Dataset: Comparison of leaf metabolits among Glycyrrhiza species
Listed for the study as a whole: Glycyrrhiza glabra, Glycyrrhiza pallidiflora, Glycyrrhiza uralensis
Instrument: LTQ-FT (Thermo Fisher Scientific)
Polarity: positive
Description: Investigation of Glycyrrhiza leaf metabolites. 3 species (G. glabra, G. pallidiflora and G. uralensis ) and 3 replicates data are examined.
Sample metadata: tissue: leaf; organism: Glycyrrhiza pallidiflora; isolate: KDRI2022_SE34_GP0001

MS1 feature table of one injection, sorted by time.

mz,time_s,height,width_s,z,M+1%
203.723,1815,8.7e4,9,-,-
308.001,1815,7.4e4,40,1,15
380.032,1815,6.8e4,15,-,-
203.720,1815,5.5e4,6,3,23
612.121,1815,4.5e4,10,1,20
432.187,1815,3.4e4,15,-,-
306.073,1815,2.8e4,10,2,42
437.142,1815,2.8e4,15,-,-
465.103,1817,9.2e4,9,1,26
203.717,1817,6.7e4,9,3,19
203.719,1817,4.4e4,12,3,28
203.721,1817,3.5e4,7,3,36
306.071,1817,3.4e4,9,2,31
303.044,1817,2.5e4,16,-,-
203.715,1818,2.6e4,10,3,61
610.660,1818,1.8e4,10,1,25
614.170,1820,8.2e4,15,1,17
377.042,1820,4.0e4,7,-,-
204.052,1820,2.8e4,16,-,-
1025.316,1820,2.2e4,12,1,55
611.118,1821,6.9e4,15,-,-
305.570,1821,6.3e4,18,1,17
305.571,1821,6.0e4,18,1,20
1240.291,1821,5.0e4,12,2,105
204.058,1821,3.3e4,13,-,-
935.152,1821,1.8e4,12,2,68
935.213,1823,9.8e4,16,2,111
203.723,1823,5.0e4,6,-,-
306.086,1823,4.2e4,18,-,-
630.108,1823,4.1e4,16,2,66
621.651,1823,1.8e4,18,-,-
345.571,1824,6.8e4,13,2,21
316.564,1824,4.0e4,14,-,-
630.125,1824,3.2e4,16,2,44
316.571,1824,3.0e4,21,-,-
1219.437,1824,2.8e4,9,1,53
305.586,1826,4.2e4,19,-,-
495.184,1827,2.6e4,8,-,-
695.114,1827,1.8e4,10,-,-
533.127,1829,4.8e4,8,-,-
528.172,1829,3.4e4,11,1,34
490.229,1829,2.9e4,11,-,-
469.181,1829,2.8e4,10,1,39
1083.296,1829,2.2e4,11,-,-
486.209,1830,3.9e4,11,-,-
1061.314,1830,2.5e4,8,-,-
550.134,1830,2.3e4,10,-,-
473.142,1832,1.0e5,11,1,20
491.164,1832,4.6e4,10,-,-
289.107,1832,3.6e4,7,-,-
817.241,1832,2.8e4,8,-,-
286.084,1832,2.7e4,8,-,-
451.160,1834,7.3e4,11,-,-
918.341,1834,2.9e4,7,-,-
759.215,1834,2.8e4,8,-,-
665.282,1834,2.2e4,10,-,-
468.172,1834,2.1e4,11,-,-
311.995,1834,2.1e4,13,-,-
990.398,1834,2.0e4,6,1,47
433.113,1835,9.3e4,5,1,22
377.042,1835,4.3e4,16,-,-
540.225,1835,2.2e4,11,1,30
402.191,1835,2.1e4,14,-,-
995.353,1835,1.9e4,10,-,-
811.921,1835,1.8e4,67,-,-
503.192,1837,7.7e4,11,-,-
523.218,1837,3.4e4,8,-,-
433.113,1839,7.0e4,6,1,29
543.184,1839,4.0e4,11,1,27
663.154,1839,3.0e4,11,1,38
641.145,1839,1.9e4,9,-,-
538.229,1840,5.4e4,11,1,24
236.184,1840,2.0e4,57,-,-
271.188,1843,3.2e4,38,-,-
380.032,1845,6.3e4,33,-,-
605.221,1845,4.3e4,12,1,29
379.039,1845,3.5e4,18,1,18
557.257,1845,2.2e4,11,-,-
447.129,1845,2.1e4,13,-,-
309.998,1846,5.2e4,60,-,-
799.158,1846,4.9e4,12,1,31
600.266,1846,4.5e4,12,1,29
457.240,1846,2.7e4,13,-,-
733.196,1848,6.6e4,10,1,39
557.127,1848,5.7e4,10,1,23
591.171,1848,4.2e4,10,-,-
711.180,1848,4.0e4,10,1,31
535.125,1848,3.7e4,10,1,19
435.259,1848,3.1e4,5,-,-
475.218,1848,1.9e4,8,-,-
499.215,1850,2.1e4,12,-,-
494.260,1850,1.8e4,13,-,-
457.241,1852,8.7e4,9,1,23
435.259,1852,6.1e4,8,-,-
497.200,1852,4.4e4,15,1,26
579.135,1852,3.9e4,12,-,-
492.244,1852,3.5e4,15,-,-
452.286,1852,3.1e4,10,-,-
414.233,1853,3.2e4,7,1,32
475.218,1855,4.6e4,8,1,21
414.234,1856,5.0e4,7,1,21
419.189,1856,3.9e4,11,-,-
431.189,1856,1.9e4,8,-,-
705.295,1858,2.3e4,17,-,-
700.339,1858,1.9e4,13,-,-
271.189,1860,2.3e4,8,-,-
377.042,1861,4.4e4,19,-,-
379.039,1861,3.1e4,10,-,-
829.217,1861,2.6e4,11,-,-
433.111,1863,3.4e4,12,-,-
542.223,1865,4.3e4,10,1,37
521.260,1865,2.7e4,9,-,-
759.215,1865,1.8e4,8,-,-
380.032,1866,6.3e4,22,-,-
543.242,1866,3.4e4,11,-,-
547.179,1866,3.0e4,11,1,31
538.286,1866,2.0e4,14,-,-
525.197,1866,1.8e4,11,-,-
433.100,1868,2.1e4,11,1,26
492.244,1869,3.8e4,10,-,-
475.218,1871,6.8e4,19,1,23
415.160,1871,5.6e4,4,-,-
575.210,1871,2.3e4,7,-,-
549.161,1872,6.2e4,11,1,42
247.570,1874,2.0e4,8,-,-
409.184,1875,3.4e4,9,-,-
906.398,1875,2.6e4,5,1,54
325.113,1875,2.5e4,7,-,-
308.001,1876,6.0e4,36,-,-
216.090,1876,4.4e4,8,2,42
268.084,1876,2.3e4,12,-,-
477.139,1878,9.2e4,11,1,33
380.032,1878,6.9e4,9,1,22
218.569,1878,4.0e4,13,-,-
425.649,1878,4.0e4,11,2,39
474.197,1878,3.8e4,7,-,-
379.039,1878,3.6e4,48,-,-
721.243,1878,3.1e4,8,-,-
218.572,1878,2.6e4,15,-,-
707.300,1878,2.6e4,7,-,-
218.573,1878,2.3e4,13,-,-
453.116,1878,2.1e4,9,-,-
391.194,1878,2.1e4,5,-,-
477.124,1878,2.0e4,9,-,-
311.995,1878,2.0e4,22,-,-
1282.415,1878,2.0e4,8,-,-
867.211,1878,1.9e4,15,-,-
359.746,1878,1.8e4,14,-,-
1123.678,1879,1.0e5,16,1,67
397.139,1879,8.2e4,13,1,17
1243.466,1879,7.5e4,9,1,68
216.090,1879,7.3e4,12,2,26
1260.491,1879,6.9e4,9,1,69
425.635,1879,5.5e4,11,2,37
423.158,1879,4.9e4,11,2,53
307.096,1879,4.7e4,12,-,-
848.271,1879,4.7e4,8,2,94
325.113,1879,4.5e4,9,-,-
216.094,1879,4.3e4,12,-,-
873.278,1879,4.2e4,11,1,34
848.240,1879,3.9e4,8,2,77
425.644,1879,3.7e4,11,2,42
348.129,1879,3.6e4,9,-,-
423.170,1879,3.6e4,9,2,86
641.183,1879,3.4e4,12,2,62
216.093,1879,3.3e4,15,-,-
423.166,1879,3.3e4,8,-,-
307.099,1879,3.2e4,11,-,-
216.095,1879,3.2e4,13,-,-
721.221,1879,3.1e4,8,1,46
1017.492,1879,2.9e4,19,2,119
425.654,1879,2.6e4,8,-,-
613.198,1879,2.5e4,8,-,-
867.244,1879,2.4e4,9,-,-
423.176,1879,2.0e4,7,-,-
1265.447,1880,9.6e4,11,1,67
1023.434,1880,9.0e4,12,1,58
1055.363,1880,7.8e4,9,2,114
830.301,1880,6.2e4,9,-,-
218.568,1880,4.5e4,15,-,-
867.261,1880,4.4e4,15,1,56
414.656,1880,4.2e4,11,-,-
414.645,1880,4.1e4,11,-,-
414.653,1880,3.9e4,9,-,-
218.571,1880,3.1e4,13,-,-
434.119,1880,3.1e4,22,-,-
397.155,1880,2.9e4,13,-,-
883.233,1880,2.7e4,9,-,-
1262.439,1880,2.2e4,5,2,133
207.577,1880,1.9e4,12,-,-
790.192,1880,1.9e4,8,-,-
663.154,1880,1.9e4,15,-,-
376.029,1882,6.3e4,124,1,26
641.200,1882,2.7e4,12,2,59
414.663,1882,1.9e4,7,-,-
415.156,1883,4.7e4,16,1,31
247.570,1883,2.2e4,7,-,-
669.239,1883,2.2e4,12,1,49
686.266,1884,3.0e4,8,-,-
459.124,1884,2.3e4,7,-,-
271.188,1884,2.0e4,5,-,-
235.181,1886,1.0e5,5,-,-
309.998,1886,4.8e4,35,-,-
377.042,1887,4.8e4,35,-,-
783.162,1887,3.7e4,11,1,45
457.241,1887,2.1e4,7,-,-
525.364,1888,4.0e4,13,-,-
667.224,1888,2.2e4,13,-,-
469.354,1888,2.1e4,16,-,-
707.217,1890,4.2e4,13,1,31
535.202,1891,6.0e4,9,1,15
702.261,1891,3.9e4,13,1,37
665.208,1891,2.3e4,16,-,-
434.202,1893,6.6e4,10,1,28
565.156,1893,4.6e4,12,1,31
439.158,1894,6.9e4,12,1,15
308.001,1896,5.8e4,9,1,14
810.400,1896,3.0e4,27,-,-
499.214,1896,2.6e4,7,-,-
725.187,1897,3.0e4,23,1,52
303.050,1897,2.8e4,4,-,-
435.165,1897,2.7e4,10,-,-
681.201,1897,2.1e4,9,-,-
609.182,1897,1.8e4,9,1,45
1061.314,1898,1.8e4,9,-,-
477.233,1900,7.5e4,9,1,24
494.260,1900,6.2e4,10,1,29
236.184,1900,2.0e4,22,-,-
499.215,1901,6.6e4,7,1,27
380.032,1901,6.2e4,17,-,-
409.184,1901,1.8e4,9,-,-
487.079,1903,2.9e4,16,-,-
475.218,1903,1.9e4,9,-,-
298.078,1904,3.8e4,7,-,-
337.573,1904,3.0e4,7,2,47
232.547,1904,2.0e4,7,2,32
617.123,1906,7.9e4,17,-,-
614.140,1906,6.2e4,13,-,-
271.188,1906,2.6e4,29,-,-
308.574,1906,2.4e4,17,-,-
549.108,1907,6.3e4,17,2,65
596.181,1907,5.9e4,13,1,22
1206.352,1907,4.8e4,13,1,85
297.573,1907,3.1e4,13,2,36
1078.237,1907,2.8e4,11,2,93
1143.267,1907,2.2e4,10,2,84
465.077,1907,1.9e4,14,-,-
297.577,1909,9.6e4,13,-,-
297.583,1909,8.6e4,10,2,28
449.108,1909,7.7e4,11,1,24
303.050,1909,7.4e4,14,1,17
617.138,1909,6.7e4,17,-,-
929.200,1909,6.2e4,14,1,58
846.189,1909,4.6e4,11,2,98
298.084,1909,4.5e4,8,-,-
297.581,1909,4.4e4,13,-,-
1081.168,1909,3.8e4,14,1,55
297.586,1909,3.4e4,14,2,22
1076.290,1909,3.4e4,11,-,-
297.574,1909,2.8e4,13,2,39
414.233,1909,2.7e4,8,-,-
287.055,1910,7.3e4,8,-,-
298.078,1910,6.3e4,10,-,-
380.032,1910,6.2e4,6,-,-
308.001,1910,6.2e4,16,-,-
298.085,1910,4.2e4,14,-,-
614.642,1910,3.7e4,14,-,-
232.548,1910,3.6e4,10,2,18
781.157,1910,3.3e4,13,2,102
419.189,1910,3.0e4,13,-,-
619.154,1910,2.6e4,17,-,-
354.176,1910,2.2e4,7,-,-
232.552,1910,2.1e4,16,2,35
540.622,1910,2.0e4,11,2,48
525.364,1910,1.9e4,8,-,-
303.044,1910,1.9e4,13,-,-
232.554,1911,2.1e4,14,2,34
716.125,1911,1.9e4,11,-,-
487.079,1913,2.8e4,13,-,-
951.122,1913,2.8e4,16,1,39
359.131,1913,2.4e4,8,-,-
1077.293,1913,2.1e4,11,-,-
1073.377,1913,2.0e4,24,1,57
883.286,1913,1.9e4,7,-,-
782.160,1913,1.8e4,8,-,-
484.077,1914,2.9e4,26,2,49
380.032,1916,6.8e4,17,1,19
309.998,1916,5.4e4,41,-,-
453.173,1916,3.4e4,9,-,-
449.178,1916,2.9e4,9,-,-
448.218,1916,2.3e4,6,-,-
379.134,1919,2.1e4,14,-,-
533.260,1919,2.0e4,10,-,-
308.001,1920,6.1e4,9,-,-
552.208,1924,3.0e4,12,-,-
452.285,1924,2.3e4,18,-,-
811.403,1924,1.9e4,19,-,-
379.137,1926,8.5e4,11,-,-
374.181,1926,6.3e4,11,-,-
695.293,1926,2.8e4,11,-,-
379.127,1926,2.0e4,9,-,-
377.042,1928,4.4e4,60,-,-
609.219,1928,1.9e4,13,1,45
452.286,1930,6.6e4,10,1,30
379.039,1930,3.2e4,33,-,-
271.188,1930,2.8e4,19,-,-
552.302,1930,2.3e4,10,-,-
711.288,1930,1.9e4,9,-,-
457.241,1931,8.4e4,12,1,23
535.275,1931,3.5e4,10,-,-
668.292,1931,3.2e4,10,-,-
557.257,1931,2.7e4,10,-,-
545.330,1933,5.2e4,10,1,37
579.171,1933,2.0e4,10,-,-
547.345,1933,2.0e4,16,-,-
525.364,1935,5.4e4,19,1,25
453.174,1935,3.7e4,10,-,-
448.218,1935,3.2e4,8,-,-
435.259,1935,2.4e4,15,1,24
810.875,1935,2.2e4,37,-,-
271.188,1936,3.0e4,18,-,-
563.155,1938,3.9e4,10,-,-
717.201,1939,3.9e4,6,-,-
549.161,1939,2.5e4,9,-,-
543.242,1939,2.1e4,14,-,-
441.173,1941,4.4e4,17,-,-
538.286,1941,2.7e4,14,-,-
695.187,1941,2.6e4,8,-,-
439.158,1941,2.5e4,8,-,-
423.090,1941,2.2e4,9,-,-
434.202,1941,2.0e4,12,1,46
297.575,1942,8.3e4,13,-,-
436.218,1942,3.9e4,16,1,26
449.107,1942,3.9e4,6,-,-
308.567,1942,2.9e4,6,-,-
337.574,1944,5.0e4,7,2,44
614.114,1944,2.8e4,15,2,89
1203.441,1944,2.5e4,19,1,74
911.221,1945,8.9e4,13,2,103
308.574,1945,4.8e4,16,-,-
596.128,1945,3.3e4,12,-,-
433.113,1945,3.1e4,7,-,-
413.215,1945,2.4e4,13,-,-
911.165,1945,2.0e4,10,2,92
1212.214,1945,1.9e4,13,-,-
911.201,1945,1.8e4,12,2,118
235.181,1947,9.3e4,7,-,-
297.573,1947,5.5e4,15,2,45
297.588,1947,4.7e4,12,-,-
1208.299,1947,4.5e4,10,2,131
308.567,1947,3.2e4,16,-,-
380.032,1948,5.9e4,7,-,-
423.165,1948,4.2e4,7,-,-
594.663,1948,3.9e4,12,1,30
493.134,1948,2.1e4,10,-,-
287.055,1950,9.0e4,13,-,-
1189.285,1950,4.8e4,13,1,71
1192.334,1950,4.3e4,12,-,-
298.074,1950,2.7e4,9,-,-
391.233,1950,2.3e4,6,-,-
445.147,1951,5.5e4,10,-,-
1211.210,1951,3.6e4,15,-,-
618.126,1951,3.2e4,18,-,-
440.179,1951,2.7e4,9,1,26
1263.399,1951,2.6e4,12,-,-
1017.324,1951,2.6e4,13,-,-
618.142,1951,2.4e4,16,-,-
287.049,1951,2.3e4,13,-,-
1211.358,1951,2.1e4,13,1,62
1122.299,1951,2.0e4,9,2,108
528.641,1951,1.9e4,22,-,-
825.219,1953,2.0e4,9,-,-
691.210,1953,1.9e4,14,-,-
337.574,1954,4.8e4,8,-,-
810.401,1954,3.2e4,14,-,-
311.995,1954,1.8e4,51,-,-
686.266,1955,9.2e4,10,1,34
691.222,1955,9.1e4,10,1,26
669.240,1955,6.9e4,12,1,43
619.203,1955,3.4e4,11,-,-
271.188,1955,2.9e4,16,-,-
659.195,1955,2.4e4,10,-,-
1285.381,1955,2.1e4,12,-,-
654.240,1955,2.0e4,6,-,-
725.230,1957,5.9e4,10,1,29
477.233,1957,2.4e4,10,-,-
497.200,1959,5.2e4,14,-,-
492.244,1959,5.0e4,13,1,33
417.172,1959,4.6e4,5,-,-
415.135,1959,2.9e4,5,-,-
394.157,1960,4.2e4,5,-,-
475.218,1960,3.5e4,14,-,-
685.198,1962,9.4e4,10,1,28
785.303,1962,4.7e4,10,-,-
371.206,1962,3.3e4,11,-,-
528.139,1962,2.7e4,18,-,-
695.293,1962,2.5e4,10,-,-
612.209,1962,2.0e4,23,-,-
205.087,1962,1.8e4,7,-,-
312.581,1964,6.3e4,10,-,-
